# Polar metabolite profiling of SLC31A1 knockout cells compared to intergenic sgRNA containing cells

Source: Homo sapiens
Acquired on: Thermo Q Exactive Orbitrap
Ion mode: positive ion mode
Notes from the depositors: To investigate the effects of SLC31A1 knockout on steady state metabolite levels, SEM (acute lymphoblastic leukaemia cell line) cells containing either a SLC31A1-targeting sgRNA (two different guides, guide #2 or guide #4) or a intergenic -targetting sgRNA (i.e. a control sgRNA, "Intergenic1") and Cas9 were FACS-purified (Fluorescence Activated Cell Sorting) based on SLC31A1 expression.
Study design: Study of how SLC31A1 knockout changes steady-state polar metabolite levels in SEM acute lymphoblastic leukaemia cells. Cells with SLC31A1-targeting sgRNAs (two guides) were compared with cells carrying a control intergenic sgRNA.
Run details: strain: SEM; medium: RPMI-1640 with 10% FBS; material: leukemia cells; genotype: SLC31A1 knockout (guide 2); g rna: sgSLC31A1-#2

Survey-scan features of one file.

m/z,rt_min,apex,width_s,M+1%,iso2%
87.052,8.88,1.2e5,9,-,-
296.065,8.90,3.4e5,10,-,-
114.066,8.90,3.4e5,9,-,-
158.045,8.90,2.3e5,97,-,-
226.993,8.90,1.9e5,18,-,-
127.087,8.90,1.4e5,17,-,-
469.197,8.90,1.3e5,8,-,-
192.131,8.90,1.1e5,28,-,-
166.026,8.90,1.0e5,9,-,-
218.085,8.90,1.0e5,7,-,-
135.095,8.92,7.9e5,10,-,-
294.109,8.92,7.2e5,10,-,-
84.044,8.92,3.6e5,5,-,-
432.143,8.92,3.4e5,9,-,-
199.071,8.92,3.0e5,13,-,-
71.073,8.92,2.3e5,9,-,-
166.062,8.92,1.5e5,8,-,-
159.076,8.92,1.5e5,25,-,-
431.146,8.92,1.1e5,8,-,-
195.122,8.92,9.8e4,10,-,-
215.066,8.94,6.3e5,15,-,-
98.984,8.94,4.7e5,12,-,-
198.040,8.94,3.3e5,12,-,-
196.064,8.94,2.6e5,9,-,-
109.101,8.94,2.2e5,94,-,-
197.056,8.94,2.2e5,17,-,-
333.569,8.94,2.0e5,9,-,-
171.117,8.94,1.1e5,7,-,-
258.219,8.96,7.1e5,12,-,-
405.209,8.96,4.5e5,14,-,-
212.105,8.96,4.0e5,9,-,-
343.153,8.96,2.3e5,10,-,-
73.065,8.96,2.1e5,38,-,-
688.111,8.96,1.8e5,9,-,-
665.164,8.96,1.7e5,20,-,-
521.103,8.96,1.7e5,16,-,-
290.135,8.96,1.4e5,13,-,-
101.016,8.96,9.8e4,14,-,-
119.090,8.98,5.0e5,544,-,-
173.092,8.98,1.8e5,14,-,-
208.154,8.98,1.6e5,36,-,-
124.039,8.98,1.4e5,9,-,-
242.066,8.98,1.4e5,16,-,-
159.113,8.98,9.8e4,16,-,-
117.076,9.00,2.3e5,7,-,-
420.318,9.00,2.2e5,20,-,-
170.096,9.00,2.0e5,45,-,-
521.120,9.00,1.9e5,8,-,-
390.060,9.00,1.4e5,17,-,-
211.071,9.00,1.2e5,18,-,-
251.000,9.00,9.5e4,16,-,-
358.114,9.02,8.8e5,8,14,-
363.070,9.02,7.7e5,8,-,-
218.066,9.02,6.8e5,10,-,-
132.059,9.02,2.9e5,16,-,-
333.069,9.02,2.6e5,10,-,-
430.136,9.02,2.1e5,8,-,-
362.073,9.02,1.9e5,9,-,-
312.092,9.02,1.7e5,20,-,-
397.040,9.02,1.5e5,7,-,-
309.129,9.02,1.2e5,9,-,-
200.055,9.04,6.4e5,14,-,-
212.085,9.04,5.3e5,47,-,-
293.010,9.04,5.0e5,16,-,-
385.052,9.04,3.9e5,9,-,-
217.129,9.04,3.0e5,12,-,-
357.118,9.04,3.0e5,7,-,-
379.029,9.04,2.4e5,9,-,-
131.082,9.04,2.3e5,9,-,-
305.067,9.04,2.2e5,7,-,-
241.034,9.04,1.9e5,9,-,-
245.077,9.04,1.6e5,14,-,-
160.060,9.04,1.6e5,12,-,-
182.045,9.04,1.5e5,12,-,-
248.076,9.04,1.5e5,13,-,-
93.059,9.04,1.4e5,8,-,-
467.043,9.04,1.4e5,8,-,-
293.097,9.04,1.2e5,7,-,-
288.055,9.06,4.0e5,17,-,-
258.054,9.06,3.0e5,16,-,-
207.047,9.06,2.1e5,21,-,-
379.043,9.06,2.1e5,9,-,-
212.178,9.06,2.0e5,5,-,-
328.186,9.06,1.8e5,7,-,-
99.055,9.06,1.7e5,16,-,-
126.091,9.06,1.3e5,14,-,-
226.180,9.06,1.3e5,12,-,-
126.055,9.06,1.1e5,16,-,-
186.087,9.06,1.1e5,10,-,-
284.076,9.06,1.0e5,13,-,-
211.019,9.07,7.6e5,21,-,-
166.071,9.07,6.3e5,15,-,-
208.081,9.07,3.9e5,15,-,-
194.066,9.07,3.1e5,15,-,-
105.074,9.07,2.4e5,20,-,-
141.999,9.07,2.0e5,10,-,-
263.087,9.07,1.4e5,9,-,-
278.124,9.07,1.3e5,15,-,-
186.076,9.07,1.2e5,17,-,-
308.984,9.07,1.1e5,12,-,-
544.174,9.09,4.1e5,15,24,-
192.087,9.09,3.6e5,13,-,-
250.092,9.09,3.6e5,13,-,-
270.054,9.09,2.4e5,17,-,-
316.059,9.09,2.4e5,20,-,-
188.103,9.09,2.3e5,10,-,-
329.145,9.09,1.6e5,10,-,-
229.082,9.09,1.3e5,9,-,-
287.076,9.09,1.2e5,8,-,-
278.086,9.09,1.1e5,9,-,-
212.077,9.09,1.0e5,9,-,-
317.047,9.09,9.6e4,7,-,-
155.045,9.11,7.7e5,9,-,-
371.041,9.11,5.9e5,29,-,-
335.091,9.11,5.6e5,18,-,-
238.092,9.11,3.0e5,13,-,-
333.102,9.11,2.6e5,10,-,-
370.987,9.11,2.5e5,15,-,-
261.121,9.11,2.3e5,10,-,-
277.102,9.11,1.7e5,12,-,-
212.109,9.11,1.6e5,12,-,-
220.133,9.11,1.5e5,45,-,-
268.102,9.11,1.4e5,13,-,-
260.076,9.11,1.2e5,13,-,-
143.081,9.11,1.1e5,16,-,-
228.123,9.11,1.1e5,14,-,-
100.039,9.11,1.0e5,14,-,-
138.055,9.11,1.0e5,12,-,-
231.047,9.13,8.4e5,7,-,-
261.058,9.13,7.0e5,10,-,-
280.102,9.13,6.1e5,17,-,-
119.045,9.13,5.1e5,13,-,-
358.071,9.13,4.1e5,31,-,-
377.050,9.13,3.4e5,29,-,-
222.097,9.13,2.4e5,12,-,-
381.145,9.13,1.6e5,7,-,-
194.102,9.13,1.5e5,13,-,-
153.066,9.13,1.4e5,14,-,-
142.086,9.13,1.4e5,15,-,-
296.085,9.13,1.3e5,13,-,-
258.060,9.13,1.2e5,9,-,-
72.081,9.15,6.0e5,10,-,-
192.039,9.15,2.9e5,10,-,-
339.107,9.15,2.7e5,9,-,-
194.052,9.15,2.1e5,8,-,-
326.012,9.15,1.8e5,8,-,-
319.063,9.15,1.5e5,7,-,-
502.137,9.15,1.5e5,7,-,-
173.044,9.15,1.1e5,10,-,-
687.143,9.15,1.1e5,17,-,-
203.103,9.15,1.0e5,9,-,-
157.061,9.15,9.7e4,14,-,-
228.196,9.17,4.4e5,146,-,-
559.157,9.17,4.1e5,7,-,-
345.076,9.17,3.5e5,9,-,-
377.202,9.17,2.3e5,10,-,-
149.078,9.17,1.7e5,12,-,-
517.120,9.17,1.6e5,6,-,-
237.108,9.17,1.5e5,8,-,-
566.155,9.17,1.3e5,20,-,-
374.045,9.17,1.2e5,13,-,-
130.088,9.19,2.0e5,8,-,-
370.052,9.19,2.0e5,7,-,-
198.112,9.19,1.5e5,14,-,-
189.123,9.19,1.4e5,18,-,-
338.341,9.19,1.2e5,9,-,-
234.185,9.19,9.8e4,16,-,-
286.151,9.21,1.3e5,13,-,-
98.984,9.21,1.3e5,16,-,-
223.071,9.21,9.6e4,12,-,-
426.047,9.23,6.8e5,12,-,-
85.051,9.23,1.3e5,6,-,-
157.170,9.23,1.2e5,59,-,-
374.130,9.23,1.2e5,7,-,-
136.062,9.25,9.8e5,18,-,-
333.065,9.25,6.1e5,15,-,-
229.118,9.25,4.1e5,12,-,-
420.331,9.25,1.6e5,28,-,-
130.033,9.25,1.6e5,10,-,-
173.056,9.27,7.5e5,17,-,-
110.027,9.27,7.5e5,10,-,-
151.048,9.27,5.7e5,12,-,-
147.091,9.27,1.7e5,15,-,-
304.161,9.27,1.7e5,12,-,-
173.136,9.27,1.6e5,46,-,-
236.136,9.27,1.3e5,12,-,-
147.123,9.29,1.0e6,10,-,-
147.028,9.29,7.9e5,12,-,-
147.068,9.29,7.1e5,9,-,-
185.032,9.29,4.5e5,9,-,-
130.060,9.29,3.9e5,9,-,-
73.790,9.29,2.8e5,13,-,-
686.096,9.29,2.7e5,13,40,-
80.049,9.29,1.9e5,16,-,-
73.788,9.29,1.4e5,12,-,-
172.073,9.29,1.3e5,10,-,-
809.520,9.29,1.3e5,14,-,-
124.040,9.29,1.3e5,22,-,-
277.179,9.29,1.3e5,38,-,-
208.027,9.29,1.1e5,6,-,-
